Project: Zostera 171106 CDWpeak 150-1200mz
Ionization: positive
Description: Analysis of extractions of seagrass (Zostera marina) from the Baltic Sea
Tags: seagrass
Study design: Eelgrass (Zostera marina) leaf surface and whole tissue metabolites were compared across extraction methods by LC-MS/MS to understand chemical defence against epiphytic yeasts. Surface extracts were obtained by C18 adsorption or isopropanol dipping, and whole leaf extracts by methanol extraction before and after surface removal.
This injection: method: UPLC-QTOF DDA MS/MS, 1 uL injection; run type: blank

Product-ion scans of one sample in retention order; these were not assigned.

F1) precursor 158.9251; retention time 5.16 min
157.083, 100
156.034, 67
151.050, 60

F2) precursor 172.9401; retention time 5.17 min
159.105, 13
158.960, 8
158.102, 10
158.003, 100
153.975, 4
149.996, 14

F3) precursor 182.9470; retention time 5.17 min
167.146, 100
166.054, 95
165.988, 100
165.163, 79

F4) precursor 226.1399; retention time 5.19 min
210.158, 2
209.173, 16
209.156, 3
208.169, 100
198.188, 5
190.156, 2
188.049, 3
187.961, 3
186.956, 10
184.985, 4
184.965, 2
183.987, 2
182.183, 2
181.178, 6
181.155, 3
180.176, 43
173.131, 5
163.148, 6

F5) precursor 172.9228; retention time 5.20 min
170.920, 5
160.047, 3
158.002, 100
155.977, 4
155.021, 4
154.057, 5

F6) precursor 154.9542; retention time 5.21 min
155.158, 15
155.152, 4
155.124, 16
155.111, 6
155.101, 10
155.089, 4
154.990, 100
154.155, 5
154.055, 4
154.007, 7
153.999, 4
153.990, 9
153.968, 5

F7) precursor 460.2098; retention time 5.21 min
418.212, 4
411.786, 3
401.865, 3
381.356, 5
363.791, 4
359.842, 5
358.828, 5
342.972, 3
336.161, 5
334.954, 3
329.182, 4
320.151, 3
308.900, 3
273.174, 3
272.049, 4
233.125, 3
200.131, 5
199.133, 100

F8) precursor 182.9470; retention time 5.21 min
168.133, 93
166.980, 100
165.113, 65
162.190, 56
153.051, 54
153.013, 52
151.092, 54
151.071, 78

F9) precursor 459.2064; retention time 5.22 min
428.201, 6
421.325, 8
408.913, 6
378.187, 7
373.886, 6
371.897, 6
361.847, 5
349.041, 6
339.208, 16
339.193, 12
333.212, 8
299.052, 11
290.858, 5
279.093, 6
205.132, 7
199.132, 100
183.138, 14
164.121, 10

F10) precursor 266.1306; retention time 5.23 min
251.121, 17
228.236, 25
227.038, 23
226.907, 13
225.053, 13
224.893, 25
224.136, 14
223.908, 24
208.009, 23
187.995, 18
187.954, 14
186.990, 12
186.049, 14
185.034, 19
184.026, 100
182.978, 16
168.053, 13
165.916, 13

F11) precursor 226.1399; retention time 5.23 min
208.176, 15
208.168, 24
189.061, 10
188.050, 27
186.982, 13
186.967, 19
186.955, 100
186.047, 11
184.988, 39
184.966, 24
184.030, 34
184.006, 13
183.963, 48
183.931, 14
183.123, 10
181.163, 11
166.057, 15
163.152, 14

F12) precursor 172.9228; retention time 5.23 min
170.057, 4
158.035, 6
158.003, 100
157.853, 5
154.079, 5
153.068, 4
153.037, 4
